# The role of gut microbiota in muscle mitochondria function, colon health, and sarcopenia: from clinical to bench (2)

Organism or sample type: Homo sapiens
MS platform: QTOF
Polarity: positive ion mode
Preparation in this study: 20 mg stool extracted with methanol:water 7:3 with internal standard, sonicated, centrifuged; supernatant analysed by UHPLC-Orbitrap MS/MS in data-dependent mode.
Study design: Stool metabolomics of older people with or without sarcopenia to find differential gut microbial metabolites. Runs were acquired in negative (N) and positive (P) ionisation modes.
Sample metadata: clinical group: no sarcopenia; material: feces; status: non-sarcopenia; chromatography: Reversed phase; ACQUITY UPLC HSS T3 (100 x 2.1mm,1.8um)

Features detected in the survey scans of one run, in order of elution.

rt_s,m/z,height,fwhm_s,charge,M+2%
331,157.974,3.4e2,19,-,-
333,395.290,3.5e2,2,-,-
334,249.146,7.3e2,57,-,-
335,193.122,2.7e2,4,-,-
335,275.091,8.2e2,3,-,-
335,241.104,7.8e2,4,-,-
335,309.167,4.1e2,7,-,-
335,107.049,3.1e2,2,-,-
336,141.091,2.8e2,6,-,-
336,253.180,2.7e2,8,-,-
336,80.948,3.4e2,11,-,-
336,115.076,2.7e2,2,-,-
337,329.101,5.2e2,2,-,-
338,111.000,6.2e2,4,-,-
338,251.014,5.1e2,3,-,-
338,93.057,4.7e2,3,-,-
338,187.065,3.2e2,3,-,-
339,293.210,5.0e2,4,-,-
339,311.222,3.2e2,4,-,-
340,275.200,3.7e2,2,-,-
342,606.023,7.6e2,3,-,-
342,157.974,3.2e2,4,-,-
342,269.174,2.8e2,3,-,-
343,319.165,4.1e2,12,-,-
343,414.230,4.8e2,2,-,-
343,529.889,4.0e2,70,-,-
343,341.193,3.9e2,24,-,-
343,293.173,2.8e2,2,-,-
344,389.122,6.7e2,3,-,-
344,205.106,5.8e2,4,-,-
344,383.326,5.6e2,4,-,-
344,594.023,3.3e2,5,-,-
344,318.227,6.8e2,41,-,-
344,339.178,3.2e2,10,-,-
345,220.094,5.8e2,3,-,-
345,127.075,3.6e2,2,-,-
345,274.146,3.5e2,2,-,-
345,335.160,5.7e2,4,-,-
345,449.200,4.4e2,2,-,-
345,237.148,3.2e2,4,-,-
346,355.261,6.8e2,3,-,-
346,281.173,6.3e2,29,-,-
346,272.128,5.2e2,4,-,-
346,361.284,4.2e2,3,-,-
346,311.221,3.2e2,2,-,-
346,309.167,3.0e2,4,-,-
347,378.248,4.9e2,24,-,-
347,336.236,3.2e2,11,-,-
347,227.164,9.2e2,31,-,-
348,198.185,3.5e2,3,-,-
348,383.203,3.5e2,28,-,-
348,593.326,3.5e2,4,-,-
349,450.227,4.6e2,2,-,-
349,209.154,8.8e2,55,-,-
349,348.289,8.7e2,4,-,-
349,389.268,7.4e2,3,-,-
349,445.235,6.3e2,3,-,-
349,295.021,5.9e2,2,-,-
349,247.169,3.3e2,9,-,-
349,328.248,2.4e2,4,-,-
350,371.258,4.5e2,2,-,-
350,157.974,3.5e2,5,-,-
350,107.967,3.8e2,7,-,-
350,311.220,3.3e2,8,-,-
351,187.065,3.4e2,6,-,-
351,283.190,6.1e2,42,-,-
352,225.148,4.2e2,16,-,-
352,85.065,3.0e2,7,-,-
352,269.174,2.9e2,6,-,-
352,237.148,2.7e2,6,-,-
353,353.230,4.0e2,8,-,-
355,80.948,3.1e2,7,-,-
355,331.165,4.3e2,2,-,-
355,247.169,3.7e2,6,-,-
355,266.178,3.4e2,4,-,-
357,300.216,5.3e2,59,-,-
358,338.968,6.7e2,26,-,-
358,127.075,3.6e2,10,-,-
358,141.091,2.7e2,9,-,-
358,113.060,2.8e2,4,-,-
359,323.183,8.9e2,68,-,-
360,107.967,4.5e2,14,-,-
360,207.137,3.1e2,10,-,-
360,240.987,3.8e2,23,-,-
360,261.101,2.8e2,3,-,-
361,416.351,8.0e2,4,-,-
361,262.981,7.7e2,24,-,-
362,225.185,4.7e2,52,-,-
362,214.180,3.7e2,10,-,-
362,253.180,3.7e2,7,-,-
363,127.075,2.6e2,2,-,-
363,342.228,3.0e2,5,-,-
363,381.310,2.8e2,4,-,-
364,274.144,6.1e2,3,-,-
364,313.162,3.9e2,2,-,-
364,207.159,3.9e2,18,-,-
365,381.094,8.7e2,3,-,-
366,187.065,3.1e2,14,-,-
368,366.159,5.3e2,3,-,-
368,80.948,3.2e2,8,-,-
